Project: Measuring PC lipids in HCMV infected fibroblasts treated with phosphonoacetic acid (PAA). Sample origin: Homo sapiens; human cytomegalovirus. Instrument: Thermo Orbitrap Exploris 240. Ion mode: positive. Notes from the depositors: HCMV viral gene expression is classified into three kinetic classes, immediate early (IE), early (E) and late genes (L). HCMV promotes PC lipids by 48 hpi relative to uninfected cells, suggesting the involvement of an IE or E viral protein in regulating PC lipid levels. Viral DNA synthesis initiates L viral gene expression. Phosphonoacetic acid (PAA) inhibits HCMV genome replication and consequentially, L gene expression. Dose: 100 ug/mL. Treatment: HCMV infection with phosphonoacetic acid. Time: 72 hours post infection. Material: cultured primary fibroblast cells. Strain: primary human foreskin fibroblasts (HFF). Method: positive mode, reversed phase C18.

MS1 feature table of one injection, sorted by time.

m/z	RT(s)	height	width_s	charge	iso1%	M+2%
1433.0222	627	1.7e5	13	-	-	-
251.1642	627	7.1e4	24	-	-	-
485.4673	627	6.7e4	60	-	-	-
1496.0387	627	6.3e4	10	-	-	-
940.7733	628	7.5e4	13	-	-	-
1421.0201	629	2.8e5	13	1	89	43
1448.9652	629	8.7e4	11	-	-	-
1469.9426	629	6.2e4	7	-	-	-
812.6549	629	2.0e5	4	-	-	-
1425.9761	629	2.0e5	12	1	89	-
1476.9941	629	1.4e5	14	-	-	-
570.4570	629	1.3e5	12	-	-	-
1403.9952	629	8.4e4	8	-	-	-
1460.0376	629	6.7e4	4	-	-	-
835.2391	630	9.4e4	75	-	-	-
311.2343	630	6.9e4	12	-	-	-
854.7024	630	6.6e4	5	-	-	-
1447.9601	632	1.0e5	11	-	-	-
640.6621	632	6.8e4	13	-	-	-
591.4365	632	6.4e4	39	-	-	-
1423.9619	633	6.6e4	6	-	-	-
1473.9746	634	3.0e5	10	1	87	63
1495.9567	634	1.9e5	11	1	79	65
610.6245	634	6.6e4	20	-	-	-
1451.9915	635	6.3e5	8	1	81	47
928.7718	635	2.9e5	24	1	72	-
1430.0093	635	2.8e5	8	1	89	37
978.7876	635	9.2e4	30	1	75	-
306.2906	635	8.1e4	11	-	-	-
210.1853	635	6.6e4	13	-	-	-
733.5565	635	6.5e4	5	-	-	-
707.4909	636	1.1e5	30	-	-	-
530.4202	636	7.5e4	41	-	-	-
369.3516	637	1.0e5	19	-	-	-
632.6337	637	8.4e4	4	-	-	-
1498.0556	637	8.2e4	11	-	-	-
468.3891	637	6.8e4	14	-	-	-
318.2444	639	6.9e4	59	-	-	-
1473.0521	640	3.4e5	12	1	83	-
1478.0069	640	2.1e5	11	1	72	55
560.8713	640	8.6e4	30	-	-	-
647.5583	640	7.4e4	7	-	-	-
1457.0293	641	9.8e4	13	-	-	-
236.1726	641	8.2e4	10	-	-	-
1503.0094	641	7.2e4	12	-	-	-
1499.9891	642	1.2e5	13	1	86	-
258.2701	642	6.6e4	7	-	-	-
712.4865	642	6.1e4	6	-	-	-
443.2194	643	8.4e4	22	-	-	-
206.1903	643	8.2e4	17	-	-	-
1277.3538	644	6.8e5	5	1	103	76
1276.3533	644	4.7e5	5	-	-	-
954.7882	644	3.1e5	23	1	70	31
726.6963	644	2.0e5	5	-	-	-
1461.0520	644	9.9e4	11	1	101	-
1004.8040	644	8.5e4	7	-	-	-
691.4048	644	7.4e4	11	-	-	-
810.7907	645	9.1e4	5	-	-	-
762.2182	645	7.9e4	6	-	-	-
642.6029	645	6.8e4	10	-	-	-
304.2289	645	6.4e4	7	-	-	-
244.2270	645	6.1e4	13	-	-	-
1499.0670	646	1.5e5	12	1	75	-
705.4206	646	9.5e4	11	-	-	-
787.6041	646	7.5e4	11	-	-	-
512.4152	646	6.9e4	22	-	-	-
394.3464	646	6.6e4	19	-	-	-
752.7131	647	1.3e5	8	-	-	-
1423.0368	647	1.1e5	10	-	-	-
908.2585	647	8.7e4	38	1	68	-
836.8062	647	7.6e4	7	-	-	-
438.3784	647	6.1e4	4	-	-	-
1428.9967	647	6.0e4	8	-	-	-
510.0522	648	6.5e4	26	-	-	-
805.5498	649	1.8e5	205	-	-	-
980.8033	649	1.1e5	19	-	-	-
794.7596	649	1.1e5	5	-	-	-
740.6766	649	1.1e5	4	-	-	-
952.7709	649	6.2e4	10	-	-	-
1424.0405	650	1.2e5	12	-	-	-
520.4359	650	9.2e4	74	-	-	-
695.7218	650	7.8e4	34	-	-	-
651.8661	650	6.7e4	7	-	-	-
1450.0560	651	1.6e5	12	1	42	-
1455.0106	652	1.3e5	12	1	90	-
836.2366	652	6.6e4	12	-	-	-
779.5564	652	6.5e4	12	-	-	-
766.6922	653	1.5e5	10	1	62	-
226.1995	653	1.0e5	94	-	-	-
872.6511	653	8.5e4	17	-	-	-
808.7384	653	7.5e4	4	-	-	-
355.0699	653	7.0e4	16	-	-	-
1432.0248	653	6.7e4	6	-	-	-
298.2114	653	6.0e4	11	-	-	-
850.7847	654	8.5e4	9	-	-	-
313.1435	654	6.4e4	57	-	-	-
1503.0102	655	1.2e5	12	-	-	-
1480.0228	656	2.8e5	10	1	76	-
531.4620	656	7.3e4	13	-	-	-
1524.9909	656	6.9e4	5	-	-	-
